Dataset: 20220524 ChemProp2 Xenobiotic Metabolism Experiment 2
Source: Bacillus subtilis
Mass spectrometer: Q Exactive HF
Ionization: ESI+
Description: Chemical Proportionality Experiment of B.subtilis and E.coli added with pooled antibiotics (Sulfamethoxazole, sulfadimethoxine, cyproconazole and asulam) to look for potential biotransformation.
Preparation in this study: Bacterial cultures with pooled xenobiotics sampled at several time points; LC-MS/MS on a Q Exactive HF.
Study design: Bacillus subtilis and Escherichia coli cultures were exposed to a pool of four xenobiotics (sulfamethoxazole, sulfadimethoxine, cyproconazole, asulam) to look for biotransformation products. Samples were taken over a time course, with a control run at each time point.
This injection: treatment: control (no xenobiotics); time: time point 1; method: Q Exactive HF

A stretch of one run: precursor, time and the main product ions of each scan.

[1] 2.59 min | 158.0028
72.0814 : 4.8
78.9974 : 9.1
97.0079 : 37.5
106.9922 : 23.2
113.0599 : 4.1
125.0025 : 100.0

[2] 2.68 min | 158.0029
72.0812 : 4.1
78.9974 : 8.8
97.0079 : 32.1
106.9922 : 21.2
113.0600 : 4.1
125.0025 : 100.0

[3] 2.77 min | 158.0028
72.0813 : 4.9
78.9975 : 8.9
97.0079 : 35.6
106.9922 : 22.7
125.0026 : 100.0

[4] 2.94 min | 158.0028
72.0814 : 4.2
78.9975 : 8.7
97.0079 : 39.2
106.9922 : 22.9
125.0026 : 100.0
148.0186 : 4.0

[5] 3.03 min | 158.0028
72.0813 : 4.4
78.9975 : 10.0
97.0079 : 41.7
106.9921 : 27.0
113.0598 : 4.1
125.0025 : 100.0
148.0185 : 4.2

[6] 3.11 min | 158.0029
72.0814 : 4.0
78.9975 : 8.9
97.0079 : 37.3
106.9921 : 22.7
125.0025 : 100.0

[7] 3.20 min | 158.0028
72.0813 : 4.4
78.9976 : 9.7
97.0079 : 38.5
106.9922 : 21.3
113.0597 : 4.0
125.0025 : 100.0
148.0182 : 4.3

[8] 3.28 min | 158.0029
78.9976 : 8.4
97.0079 : 35.7
106.9921 : 22.4
113.0599 : 4.3
125.0026 : 100.0

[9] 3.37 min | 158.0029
72.0813 : 4.4
78.9976 : 8.5
97.0079 : 35.4
106.9922 : 22.4
113.0598 : 4.3
125.0026 : 100.0
148.0186 : 4.8

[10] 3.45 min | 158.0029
78.9975 : 8.8
97.0079 : 36.5
106.9922 : 22.6
125.0025 : 100.0

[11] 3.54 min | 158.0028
72.0813 : 4.1
78.9975 : 9.0
97.0079 : 36.0
106.9921 : 22.4
125.0025 : 100.0

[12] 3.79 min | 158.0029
72.0813 : 4.9
78.9975 : 8.7
97.0079 : 35.5
106.9922 : 23.0
125.0025 : 100.0
148.0180 : 4.4

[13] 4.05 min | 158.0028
72.0814 : 4.1
78.9975 : 8.7
97.0079 : 36.3
106.9922 : 24.3
113.0597 : 4.2
125.0025 : 100.0
148.0185 : 4.6

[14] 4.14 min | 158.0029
72.0815 : 4.1
78.9975 : 10.9
97.0079 : 37.0
106.9921 : 24.0
113.0598 : 4.4
125.0025 : 100.0
148.0185 : 4.7

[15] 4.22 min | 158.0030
72.0813 : 4.6
78.9975 : 8.6
97.0079 : 36.5
106.9922 : 21.4
113.0597 : 4.6
125.0026 : 100.0
148.0183 : 4.2

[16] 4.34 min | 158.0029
57.0706 : 6.3
72.0813 : 4.1
78.9975 : 8.5
97.0079 : 33.4
102.0917 : 16.0
106.9923 : 22.6
113.0594 : 4.1
125.0026 : 100.0
148.0183 : 4.2

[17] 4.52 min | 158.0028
72.0812 : 5.2
78.9974 : 9.4
97.0079 : 35.1
106.9922 : 22.1
113.0599 : 5.0
125.0025 : 100.0
148.0185 : 4.4

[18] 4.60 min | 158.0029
72.0814 : 6.2
78.9975 : 10.3
97.0080 : 36.3
106.9922 : 21.6
113.0599 : 4.1
125.0026 : 100.0
148.0186 : 4.2

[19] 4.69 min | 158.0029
72.0814 : 4.9
78.9975 : 9.1
97.0079 : 39.2
106.9922 : 23.7
113.0597 : 4.8
125.0025 : 100.0
148.0187 : 4.5

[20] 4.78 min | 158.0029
72.0814 : 5.0
78.9975 : 9.2
97.0079 : 37.7
106.9922 : 24.8
113.0598 : 4.5
125.0025 : 100.0
148.0188 : 4.9

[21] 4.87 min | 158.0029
72.0813 : 5.7
78.9976 : 9.0
97.0079 : 36.1
106.9922 : 22.1
113.0599 : 4.7
125.0026 : 100.0
148.0183 : 5.1

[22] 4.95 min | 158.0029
72.0813 : 4.6
78.9975 : 8.7
97.0079 : 36.8
106.9922 : 20.8
113.0598 : 5.3
125.0026 : 100.0
148.0182 : 4.4

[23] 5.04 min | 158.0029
72.0813 : 5.2
78.9976 : 8.6
97.0079 : 36.1
106.9922 : 22.0
113.0600 : 5.5
125.0026 : 100.0
148.0185 : 4.3

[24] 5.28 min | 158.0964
72.0814 : 9.2
78.9975 : 6.9
97.0080 : 26.9
106.9923 : 17.6
113.0598 : 7.5
125.0026 : 79.3
148.0184 : 3.6
158.0964 : 100.0

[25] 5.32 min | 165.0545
79.0547 : 2.7
95.0494 : 0.9
105.0335 : 0.6
107.0130 : 1.2
107.0495 : 2.2
107.0603 : 0.8
109.0648 : 0.9
122.0363 : 6.3
125.0596 : 0.6
135.0441 : 1.7
137.0596 : 0.7
148.0867 : 0.7
150.0311 : 15.0
165.0545 : 100.0

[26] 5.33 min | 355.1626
91.0576 : 16.3
204.0629 : 100.0
224.7864 : 6.7
224.8071 : 5.5
271.0702 : 12.7
285.0103 : 7.8

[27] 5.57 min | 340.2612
57.0706 : 13.2
74.0970 : 100.0
98.9846 : 43.9

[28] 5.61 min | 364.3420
57.0705 : 12.1
63.8847 : 4.6
74.0970 : 100.0
168.2183 : 5.8
224.8007 : 16.4

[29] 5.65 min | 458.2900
57.0705 : 14.1
74.0970 : 100.0
133.0649 : 10.9
224.8132 : 4.4

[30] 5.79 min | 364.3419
57.0704 : 6.1
74.0970 : 100.0
218.8701 : 13.4
218.8974 : 22.4
303.3264 : 9.0

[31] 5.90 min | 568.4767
57.0705 : 9.6
74.0970 : 100.0
116.0801 : 5.7
144.9125 : 5.3
172.9259 : 5.9
224.8355 : 16.7
568.4695 : 36.8

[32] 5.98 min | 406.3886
57.0705 : 14.4
74.0970 : 100.0
80.8951 : 5.4
172.9388 : 5.6
224.8295 : 10.9
273.1202 : 6.4
344.7793 : 4.9

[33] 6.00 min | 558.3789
57.0706 : 10.3
74.0970 : 100.0
90.9772 : 4.3
133.1013 : 10.7
220.8646 : 16.5

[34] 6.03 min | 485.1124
133.1012 : 10.8
202.9647 : 6.0
303.3157 : 6.0
303.3495 : 6.3
485.1117 : 100.0

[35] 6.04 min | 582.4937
57.0706 : 10.7
74.0970 : 100.0
218.2736 : 25.7

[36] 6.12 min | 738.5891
62.0606 : 13.8
69.0703 : 4.4
72.0450 : 38.5
95.0856 : 4.5
118.0500 : 100.0
303.3264 : 4.7

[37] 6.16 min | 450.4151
57.0706 : 7.4
74.0970 : 100.0
129.9880 : 5.4
303.3244 : 13.0

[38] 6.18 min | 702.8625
80.9483 : 5.8
89.0600 : 7.1
90.9772 : 59.7
131.1285 : 6.7
158.9640 : 54.4
224.8423 : 10.1
224.8641 : 8.4
226.9512 : 100.0
524.9302 : 6.1

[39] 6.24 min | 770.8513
90.9771 : 68.3
104.1073 : 14.3
158.9641 : 61.1
217.7553 : 65.8
226.9513 : 100.0
241.1062 : 4.7
243.2556 : 5.2
303.3314 : 10.3
362.9275 : 10.9

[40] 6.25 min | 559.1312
82.9452 : 14.0
90.9768 : 18.6
158.9635 : 9.4
218.9203 : 8.5
224.1823 : 10.4
226.9508 : 10.2
332.8517 : 3.9
559.1311 : 100.0

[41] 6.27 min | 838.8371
79.9998 : 4.9
88.9096 : 4.5
90.9771 : 44.5
158.9641 : 45.8
224.8500 : 9.2
224.8737 : 9.6
226.9513 : 100.0
285.1086 : 5.6
340.3488 : 4.9
362.9260 : 15.8
510.2773 : 5.5
585.3628 : 6.2
719.3682 : 5.8
830.5760 : 5.5

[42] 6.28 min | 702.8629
90.9771 : 56.8
113.9721 : 4.2
158.9639 : 55.3
226.9513 : 100.0
303.3361 : 4.8
362.9261 : 4.3

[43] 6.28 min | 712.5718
55.0802 : 4.8
57.0705 : 4.9
62.0606 : 11.0
72.0449 : 35.5
93.0041 : 4.6
98.9712 : 4.3
118.0500 : 100.0
122.8737 : 4.5
224.8502 : 8.4
224.8705 : 5.4
480.7143 : 5.7

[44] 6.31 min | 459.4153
57.0705 : 13.9
74.0969 : 100.0
80.9478 : 6.6
97.8954 : 5.5
111.0523 : 6.2
129.9871 : 8.6
218.2702 : 71.2
226.9912 : 6.0
370.3310 : 5.6

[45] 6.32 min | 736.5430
57.0705 : 12.9
74.0970 : 100.0
383.1384 : 5.0
439.2008 : 5.2
495.2630 : 11.4
551.3240 : 5.8

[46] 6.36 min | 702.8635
89.0603 : 10.6
90.9771 : 78.9
158.9642 : 66.4
186.2063 : 4.7
193.9765 : 5.1
226.9514 : 100.0
227.8684 : 4.5
310.8827 : 4.8
362.9267 : 7.1
574.4302 : 5.3

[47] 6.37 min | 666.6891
74.0968 : 16.7
90.9770 : 8.0
177.0096 : 4.3
226.9513 : 5.6
282.2804 : 4.4
303.3399 : 5.5
309.3256 : 19.9
310.3100 : 100.0
311.2939 : 17.8
327.3357 : 17.7
343.8947 : 5.5

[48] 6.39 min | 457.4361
57.0705 : 10.8
74.0970 : 100.0
184.8883 : 7.8
219.7852 : 26.6
303.3263 : 4.1

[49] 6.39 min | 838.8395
74.0969 : 6.3
79.1011 : 5.0
90.9770 : 51.2
91.0230 : 5.3
158.9640 : 43.7
167.9256 : 5.7
217.7542 : 54.9
226.9514 : 100.0
303.3076 : 8.1
303.3423 : 11.6
362.9247 : 20.0
421.0524 : 6.5
455.6823 : 6.0

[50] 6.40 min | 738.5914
55.0550 : 4.1
62.0608 : 8.0
72.0450 : 33.8
74.0971 : 13.0
95.0859 : 4.6
118.0500 : 100.0
339.2902 : 4.9

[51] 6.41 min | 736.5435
57.0705 : 15.4
74.0969 : 100.0
135.0030 : 4.2
221.9930 : 12.2
383.1372 : 6.4
439.2000 : 7.8
495.2643 : 10.3
551.3267 : 9.1
607.3839 : 7.3

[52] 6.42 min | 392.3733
57.0706 : 12.0
74.0969 : 100.0
80.9481 : 6.7
89.0603 : 5.6
94.9731 : 5.2
129.9879 : 8.0
148.8436 : 5.7
218.1862 : 68.7
302.1285 : 5.0
303.3189 : 7.8

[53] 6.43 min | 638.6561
74.0970 : 51.8
166.9680 : 4.2
281.2936 : 27.7
281.3475 : 4.6
282.2788 : 92.3
299.3058 : 25.6
303.3389 : 6.3
309.3261 : 28.4
310.3101 : 100.0
327.3381 : 21.9
385.8414 : 5.9
514.1984 : 4.1
565.5649 : 14.7
626.3864 : 4.2

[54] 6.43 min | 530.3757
57.0706 : 12.6
74.0970 : 100.0
90.9770 : 6.8
303.3231 : 8.4
345.1613 : 15.7
401.2231 : 30.4
457.2831 : 9.0

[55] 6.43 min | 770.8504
90.9770 : 54.1
104.1068 : 10.5
158.9641 : 52.1
226.9512 : 100.0
362.9248 : 9.9

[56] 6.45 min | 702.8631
90.9770 : 76.5
158.9642 : 69.6
220.1588 : 17.9
226.9514 : 100.0
362.9243 : 5.0

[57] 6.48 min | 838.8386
71.9838 : 5.1
74.0972 : 6.1
90.9771 : 45.5
118.9729 : 5.2
130.0087 : 5.0
158.9644 : 51.3
226.9513 : 100.0
282.9700 : 4.8
294.9380 : 6.0
303.3336 : 15.1
362.9253 : 18.9
676.2280 : 6.2

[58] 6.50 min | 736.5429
57.0704 : 16.6
74.0970 : 100.0
303.3459 : 6.2
383.1376 : 5.3
439.2015 : 8.0
495.2635 : 10.6
551.3274 : 12.7
607.3843 : 7.3

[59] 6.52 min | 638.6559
57.0705 : 5.7
74.0970 : 41.0
281.2946 : 28.3
282.2788 : 100.0
299.3054 : 26.5
303.3158 : 4.2
309.3267 : 25.6
310.3100 : 92.4
327.3375 : 19.6
565.5630 : 9.9

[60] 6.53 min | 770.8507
65.0639 : 4.4
90.9770 : 68.2
104.1073 : 10.3
114.9870 : 5.1
158.9638 : 47.9
164.7994 : 4.8
224.8518 : 11.0
226.9513 : 100.0
268.9783 : 5.4
342.3727 : 4.4
362.9254 : 13.6

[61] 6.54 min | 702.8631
90.9771 : 69.4
158.9640 : 58.5
220.1495 : 6.7
220.1759 : 12.0
226.9513 : 100.0
362.9275 : 5.0

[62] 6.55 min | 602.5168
57.0705 : 14.1
74.0969 : 100.0
224.8666 : 16.7
417.2182 : 6.6
592.7659 : 5.5

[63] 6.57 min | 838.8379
74.0968 : 6.1
90.9770 : 47.0
158.9638 : 49.6
226.9511 : 100.0
294.9381 : 6.6
303.3153 : 9.9
303.3492 : 4.4
362.9261 : 19.7
366.3401 : 4.3
503.2267 : 4.4
553.4468 : 5.3
555.5150 : 4.6
586.5034 : 5.1

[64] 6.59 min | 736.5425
57.0706 : 12.4
74.0970 : 100.0
303.3388 : 5.3
439.2022 : 6.2
495.2701 : 11.7
551.3228 : 5.3

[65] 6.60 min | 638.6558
57.0705 : 7.4
74.0970 : 33.3
219.0591 : 19.8
281.2953 : 23.6
282.2789 : 97.4
299.3053 : 17.0
309.3253 : 21.7
310.3101 : 100.0
327.3364 : 18.8
565.5632 : 10.4

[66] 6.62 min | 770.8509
90.9771 : 64.0
104.1070 : 5.3
158.9641 : 50.7
224.8596 : 10.4
226.9514 : 100.0
362.9242 : 11.0

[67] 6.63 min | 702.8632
90.9771 : 72.1
158.9640 : 61.1
220.1723 : 17.7
226.9262 : 5.2
226.9514 : 100.0

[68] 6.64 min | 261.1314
136.0756 : 6.7
194.1448 : 3.9
194.9332 : 3.5
202.0156 : 3.4
217.9206 : 19.6
217.9476 : 25.1
261.1303 : 100.0

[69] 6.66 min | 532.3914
57.0705 : 8.2
74.0970 : 100.0
191.8723 : 6.1
222.8983 : 6.2
268.8297 : 6.3
303.3087 : 13.4

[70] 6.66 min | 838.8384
90.9771 : 44.5
136.9193 : 5.6
136.9341 : 6.2
158.9642 : 58.1
226.9513 : 100.0
303.3317 : 15.1
344.1357 : 5.9
362.9245 : 19.6
376.0048 : 6.0
390.0664 : 5.7
630.1741 : 5.7

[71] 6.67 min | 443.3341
147.4761 : 3.1
187.6051 : 3.3
218.9259 : 11.6
218.9530 : 18.2
443.3340 : 100.0

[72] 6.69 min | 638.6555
57.0707 : 5.0
74.0970 : 38.2
281.2946 : 26.9
282.2786 : 96.2
299.3056 : 19.1
303.3390 : 4.1
309.3273 : 24.3
310.3098 : 100.0
327.3367 : 20.6
565.5660 : 9.9

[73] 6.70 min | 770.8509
90.9770 : 62.5
104.1072 : 6.7
158.9640 : 51.2
218.0193 : 7.0
218.0445 : 35.2
226.9264 : 5.5
226.9511 : 100.0
362.9249 : 7.9
430.9148 : 4.2

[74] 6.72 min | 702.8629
90.9770 : 61.1
158.9640 : 53.4
220.1663 : 16.4
226.9514 : 100.0
